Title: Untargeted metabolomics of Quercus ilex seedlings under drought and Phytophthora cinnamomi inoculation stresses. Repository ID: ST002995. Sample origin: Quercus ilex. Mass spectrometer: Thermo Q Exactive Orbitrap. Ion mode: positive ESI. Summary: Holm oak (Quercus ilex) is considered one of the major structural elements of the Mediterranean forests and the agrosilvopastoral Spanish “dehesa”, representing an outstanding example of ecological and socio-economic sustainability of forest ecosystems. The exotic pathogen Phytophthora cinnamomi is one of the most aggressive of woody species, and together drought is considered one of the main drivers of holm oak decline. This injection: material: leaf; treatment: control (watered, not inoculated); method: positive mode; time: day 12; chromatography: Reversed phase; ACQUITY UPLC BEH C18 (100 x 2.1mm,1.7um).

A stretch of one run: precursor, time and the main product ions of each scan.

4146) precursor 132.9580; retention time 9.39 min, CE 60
|M/Z|abundance|
|---:|---:|
|86.9926|1000|
|105.0032|773|
|68.9821|465|
|119.0188|344|
|123.0137|96|
|101.0082|71|
|56.9423|64|
|91.0240|54|
|59.9303|54|
|118.9674|39|
|73.0135|28|
|70.9977|22|
|104.9635|18|
|109.0344|17|
|72.9370|17|
|105.0697|15|
|90.9476|13|
|118.9429|12|
|89.0082|12|
|96.9881|11|
|104.9076|10|

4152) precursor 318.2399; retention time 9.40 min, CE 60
|M/Z|abundance|
|---:|---:|
|318.2403|1000|
|84.9596|29|
|107.8561|23|
|78.0127|22|

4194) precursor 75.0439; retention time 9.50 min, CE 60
|M/Z|abundance|
|---:|---:|
|75.0440|1000|
|70.1010|9|

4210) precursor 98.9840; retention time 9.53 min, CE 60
|M/Z|abundance|
|---:|---:|
|98.9841|1000|
|80.9735|19|
|62.9630|6|

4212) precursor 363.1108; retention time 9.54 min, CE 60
|M/Z|abundance|
|---:|---:|
|56.9649|1000|
|253.0742|440|
|297.0649|347|
|149.0482|269|
|279.0539|222|
|271.0856|220|
|84.9595|172|
|129.0219|169|
|131.0380|160|
|147.0331|151|
|197.0124|101|
|90.9767|101|
|181.0178|100|
|235.0653|84|
|163.0065|82|
|318.2799|62|
|266.8920|47|
|158.9631|46|
|215.0214|42|
|167.0603|41|
|179.0029|41|
|70.9803|39|
|169.0986|37|
|238.8975|37|
|236.7995|35|
|112.0762|30|

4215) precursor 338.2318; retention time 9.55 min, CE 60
|M/Z|abundance|
|---:|---:|
|60.0808|1000|
|61.0840|14|

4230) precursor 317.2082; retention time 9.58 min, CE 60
|M/Z|abundance|
|---:|---:|
|317.2075|1000|
|298.4749|275|
|84.9596|248|
|130.3772|211|
|63.8820|194|
|66.9373|193|
|82.3492|180|
|51.6347|168|

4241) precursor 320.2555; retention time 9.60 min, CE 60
|M/Z|abundance|
|---:|---:|
|320.2559|1000|
|140.8919|27|
|146.1411|20|
|67.0921|18|

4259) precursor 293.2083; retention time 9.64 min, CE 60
|M/Z|abundance|
|---:|---:|
|293.2090|1000|
|84.9600|372|
|79.0544|332|
|67.0544|223|
|91.0543|196|
|81.0700|156|
|105.0701|155|
|95.0857|148|
|258.3228|141|
|55.0545|138|
|123.0249|131|
|179.2324|130|
|280.3503|117|
|56.9651|110|
|60.9784|98|

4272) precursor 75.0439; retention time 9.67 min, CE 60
|M/Z|abundance|
|---:|---:|
|75.0440|1000|
|75.0997|233|
|75.0936|31|

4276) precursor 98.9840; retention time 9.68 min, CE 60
|M/Z|abundance|
|---:|---:|
|98.9841|1000|
|80.9735|24|
|62.9629|7|

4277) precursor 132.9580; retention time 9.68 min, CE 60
|M/Z|abundance|
|---:|---:|
|86.9926|1000|
|105.0032|733|
|68.9821|473|
|119.0189|321|
|101.0082|75|
|123.0138|73|
|91.0239|63|
|56.9423|59|
|59.9302|48|
|118.9674|31|
|73.0133|29|
|70.9976|27|
|104.9635|22|
|72.9371|20|
|96.9883|19|
|109.0345|17|
|89.0084|13|
|90.9476|11|
|105.0699|11|

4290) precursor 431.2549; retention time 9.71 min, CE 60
|M/Z|abundance|
|---:|---:|
|431.2566|1000|
|90.9768|700|
|272.2361|390|
|185.9952|308|
|63.0740|270|

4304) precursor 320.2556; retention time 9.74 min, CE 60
|M/Z|abundance|
|---:|---:|
|320.2561|1000|
|80.0634|13|
|210.2366|9|
|277.8494|9|
|162.8502|8|
|76.0400|8|
|236.8272|8|
|139.9876|8|

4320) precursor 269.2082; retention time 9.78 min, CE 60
|M/Z|abundance|
|---:|---:|
|269.2087|1000|
|195.0136|64|
|84.9595|43|
|166.9813|34|
|201.1099|32|
|81.0700|28|
|57.0700|28|
|67.0540|22|
|56.9646|20|

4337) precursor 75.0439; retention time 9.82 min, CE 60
|M/Z|abundance|
|---:|---:|
|75.0440|1000|
|75.0997|228|

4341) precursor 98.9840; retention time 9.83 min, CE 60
|M/Z|abundance|
|---:|---:|
|98.9841|1000|
|80.9735|22|
|62.9631|7|

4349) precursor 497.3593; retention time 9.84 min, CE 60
|M/Z|abundance|
|---:|---:|
|497.3599|1000|
|55.2595|32|
|55.2626|25|
|124.3390|16|

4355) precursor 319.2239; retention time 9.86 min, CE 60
|M/Z|abundance|
|---:|---:|
|319.2257|1000|
|301.2155|484|
|222.7480|387|
|84.9601|253|

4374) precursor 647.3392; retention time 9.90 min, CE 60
|M/Z|abundance|
|---:|---:|
|647.3394|1000|
|71.9228|27|
|485.2880|26|
|71.9273|26|
|429.2584|23|
|161.8329|19|
|430.2640|12|
|358.6534|10|
|72.0381|9|
|72.0348|9|
|141.0156|7|
|84.9436|7|
|133.1396|6|
|86.9598|6|
|69.0766|6|

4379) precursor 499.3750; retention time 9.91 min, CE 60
|M/Z|abundance|
|---:|---:|
|499.3755|1000|
|236.1470|13|
|351.7970|13|
|156.0999|12|
|103.9039|11|
|164.9286|11|

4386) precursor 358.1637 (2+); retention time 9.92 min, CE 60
|M/Z|abundance|
|---:|---:|
|56.9649|1000|
|98.9752|875|
|149.0120|791|
|131.0014|665|
|277.1377|576|
|156.0359|541|
|228.0570|409|
|147.0306|386|
|67.0541|371|
|358.1638|321|
|97.0283|293|
|79.0541|283|
|112.9908|263|
|81.0698|230|
|116.9857|221|
|110.9752|215|
|73.0283|210|
|158.9963|203|
|293.0542|195|
|93.0698|190|
|95.0854|181|
|128.9857|169|
|317.1785|154|
|69.0334|153|
|91.0542|152|
|61.0284|147|
|85.0283|140|
|277.6391|140|
|167.0225|128|
|177.0070|110|
|170.9963|101|
|143.0016|101|
|119.0177|92|
|191.0224|91|
|57.0336|88|
|69.0698|84|

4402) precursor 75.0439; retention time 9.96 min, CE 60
|M/Z|abundance|
|---:|---:|
|75.0440|1000|
|75.0997|210|

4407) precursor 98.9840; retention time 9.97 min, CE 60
|M/Z|abundance|
|---:|---:|
|98.9841|1000|
|80.9734|22|
|62.9629|7|

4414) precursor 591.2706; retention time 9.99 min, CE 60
|M/Z|abundance|
|---:|---:|
|591.2716|1000|
|91.4506|121|
|91.4456|82|
|278.8210|71|
|375.5222|68|
|128.4874|63|
|142.4888|54|
|85.3196|53|
|77.4254|53|
|58.5539|46|

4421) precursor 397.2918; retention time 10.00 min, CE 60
|M/Z|abundance|
|---:|---:|
|397.2923|1000|
|91.0544|47|
|250.2287|20|
|280.2389|20|
|198.9292|20|
|177.9097|19|
|101.0588|16|
|163.9226|16|
|121.1509|15|
|55.0077|15|

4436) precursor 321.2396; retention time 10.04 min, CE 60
|M/Z|abundance|
|---:|---:|
|321.2355|1000|
|91.4460|375|
|91.4514|337|
|64.9775|237|
|126.4155|186|
|135.6841|155|
|95.5176|154|
|66.2768|152|
|131.4240|149|
|85.2097|148|
|97.6138|144|
|98.4711|144|
|70.0273|140|
|56.8127|138|
|71.6094|134|

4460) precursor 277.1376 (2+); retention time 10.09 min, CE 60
|M/Z|abundance|
|---:|---:|
|56.9649|1000|
|149.0121|856|
|156.0360|819|
|131.0015|734|
|147.0307|497|
|98.9753|458|
|67.0541|386|
|79.0541|277|
|97.0283|277|
|81.0698|233|
|112.9909|220|
|93.0698|219|
|277.1377|196|
|91.0542|178|
|95.0854|152|
|84.0149|145|
|293.0541|137|
|167.0224|124|
|163.0438|110|
|100.9908|104|
|69.0696|103|
|158.9963|98|
|191.0226|89|
|119.0177|85|
|116.9859|83|
|105.0447|81|
|203.0224|72|
|317.1787|71|
|55.0544|70|
|110.9753|70|
|107.0855|69|
|95.0491|64|
|121.1010|60|
|105.0698|60|
|156.5379|60|
|177.0064|60|

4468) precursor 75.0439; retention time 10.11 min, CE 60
|M/Z|abundance|
|---:|---:|
|75.0440|1000|
|75.0997|176|

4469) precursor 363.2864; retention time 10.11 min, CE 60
|M/Z|abundance|
|---:|---:|
|363.2871|1000|
|90.9766|64|
|198.9070|30|
|91.0545|26|
|192.7791|25|
|344.1694|24|
|89.0594|23|
|71.0853|22|
|68.0671|16|
